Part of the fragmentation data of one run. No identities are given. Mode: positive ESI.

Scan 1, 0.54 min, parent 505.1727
# > 30 %
137.0453
# 5–30 %
99.0431, 177.0653, 225.0783, 253.0923, 275.0758, 319.1320, 386.6713, 468.6808, 486.6943

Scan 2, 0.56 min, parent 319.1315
# > 30 %
319.1335
# 5–30 %
86.0990, 165.9968, 185.1238, 201.0707, 244.1185, 254.0728, 301.0010, 317.1178, 317.1786

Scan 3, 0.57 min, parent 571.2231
# > 30 %
319.1357
# 5–30 %
120.0117, 137.0445, 159.0250, 192.0995, 258.1453, 272.1187, 275.0742, 313.0903, 320.1382

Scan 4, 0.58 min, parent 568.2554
# > 30 %
319.1352
# 5–30 %
137.0477, 152.0555, 159.0254, 207.0736, 254.1015, 272.1111, 313.1453, 320.1343, 512.1989

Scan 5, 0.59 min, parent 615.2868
# > 30 %
319.1360
# 5–30 %
137.0469, 201.1304, 210.0200, 243.9362, 321.1512, 340.0724, 340.1176, 474.5715, 613.2233

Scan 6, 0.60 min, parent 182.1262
# > 30 %
182.1286
# 5–30 %
95.0566, 112.0509, 112.0855, 113.9619, 141.9588, 150.0527, 159.9662, 165.0452, 167.0473

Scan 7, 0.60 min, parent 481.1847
# > 30 %
481.1886
# 5–30 %
137.0415, 172.0898, 190.0853, 227.1040, 243.0864, 257.0980, 321.1154, 331.1111, 479.1189

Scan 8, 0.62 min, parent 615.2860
# > 30 %
319.1351
# 5–30 %
320.1393, 321.1493
# ≤ 5 %
218.1678, 307.9465

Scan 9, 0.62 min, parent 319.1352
# > 30 %
319.1353
# ≤ 5 %
121.0625, 157.1352, 186.1274, 187.1435, 189.9921, 272.0722, 301.1821, 317.1479, 317.2119

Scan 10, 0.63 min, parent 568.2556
# > 30 %
319.1353
# 5–30 %
153.0387, 272.1116, 320.1377
# ≤ 5 %
178.0757, 269.1163

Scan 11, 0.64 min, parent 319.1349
# > 30 %
319.1354
# ≤ 5 %
84.0440, 130.0822, 171.0602, 179.0900, 187.1450, 201.0733, 229.1141, 317.1366, 317.2114

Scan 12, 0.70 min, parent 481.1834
# > 30 %
481.1898
# 5–30 %
161.1047, 166.0859, 190.9999, 231.0843, 261.0968, 265.1329, 464.1996, 465.2280, 479.1905

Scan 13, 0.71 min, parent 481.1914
# > 30 %
481.1871
# 5–30 %
182.0363, 186.0875, 231.0768, 237.1656, 261.0901, 279.1332, 463.1748, 478.2176, 479.1818

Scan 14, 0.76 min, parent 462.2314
# > 30 %
120.0804, 166.0846
# 5–30 %
113.0609, 121.0807, 143.0687, 145.0569, 161.0835, 186.0835, 203.0887, 460.2004

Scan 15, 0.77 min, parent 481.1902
# > 30 %
481.1858
# 5–30 %
250.0946, 252.1166, 319.1329, 320.1375, 321.1534, 351.0705, 463.1880, 478.1850
# ≤ 5 %
264.0829

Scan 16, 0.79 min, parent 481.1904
# > 30 %
319.1360, 481.1867
# 5–30 %
127.0461, 143.0682, 261.0938, 285.0721, 328.0994, 351.0748, 413.0661, 462.1669

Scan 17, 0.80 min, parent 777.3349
# > 30 %
481.1895
# 5–30 %
261.0933, 319.1343, 348.1297, 482.1249, 482.1841, 483.1924
# ≤ 5 %
387.1403, 477.9988, 484.1966

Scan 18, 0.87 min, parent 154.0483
# > 30 %
154.0474
# 5–30 %
110.0614, 138.0155
# ≤ 5 %
95.0121, 97.0280, 108.9581, 140.0378, 143.9748

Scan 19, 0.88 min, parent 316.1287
# > 30 %
85.0266, 113.0589, 116.0695, 119.0683, 143.0670, 185.0807, 316.1301
# 5–30 %
155.0693, 161.0803, 199.1428

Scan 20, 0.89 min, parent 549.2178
# > 30 %
253.0654
# 5–30 %
127.0401, 250.0700, 254.1013, 254.1565, 255.0674, 274.1906, 350.0019, 409.1683, 533.1963

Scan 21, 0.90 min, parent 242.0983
# > 30 %
242.0965
# 5–30 %
87.0411, 167.0323, 167.0647, 183.1083, 221.1383, 223.0963, 225.1285, 227.1072, 231.1238

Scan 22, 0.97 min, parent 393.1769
# > 30 %
393.1729
# 5–30 %
152.0807, 170.0617, 182.0782, 241.1416, 247.0492, 261.0130, 295.1257, 350.1295, 385.6805

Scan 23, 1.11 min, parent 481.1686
# > 30 %
208.0607, 225.0989, 233.1627, 251.0727, 252.0359, 262.1174, 300.1300, 305.1029, 305.9994, 479.1955

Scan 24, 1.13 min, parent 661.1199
# > 30 %
282.0281, 453.0616
# 5–30 %
236.0197, 238.0424, 252.0256, 264.0131, 283.0274, 300.0419, 454.0537, 471.0658

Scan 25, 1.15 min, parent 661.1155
# > 30 %
282.0285, 453.0658, 454.0631
# 5–30 %
143.0677, 208.0591, 238.0365, 246.0034, 319.1325, 471.0388, 471.0768

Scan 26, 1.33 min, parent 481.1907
# > 30 %
481.1892
# 5–30 %
113.0271, 167.0834, 274.0732, 287.8936, 325.0144, 326.1078, 391.1521, 421.1623, 478.2211

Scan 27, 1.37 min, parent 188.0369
# > 30 %
86.0947, 128.1045, 145.1320
# 5–30 %
127.9830, 133.0815, 158.9999, 169.1345, 172.0662, 172.0921, 181.9504

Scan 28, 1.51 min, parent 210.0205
# > 30 %
84.0845, 137.0541, 145.0169, 146.9951, 157.0441, 179.0409, 186.0469, 186.0652, 187.0088, 195.1200

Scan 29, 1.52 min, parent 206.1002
# > 30 %
146.0587, 188.0687
# 5–30 %
107.0165, 117.0574, 118.0662, 144.0818, 159.0892, 189.0719, 191.0580
# ≤ 5 %
155.0593

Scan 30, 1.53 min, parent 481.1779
# > 30 %
99.0433, 216.1200, 222.9630, 261.0942, 269.0387, 270.1216, 270.9814, 452.2001, 463.7092, 470.2025

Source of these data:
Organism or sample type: Homo sapiens
MS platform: maXis
Study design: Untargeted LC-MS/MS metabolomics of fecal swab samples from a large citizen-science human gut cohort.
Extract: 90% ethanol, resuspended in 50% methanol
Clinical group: unhealthy (not otherwise specified)
Material: feces
Study: AmericanGut3K dataset
Keywords: Fecal
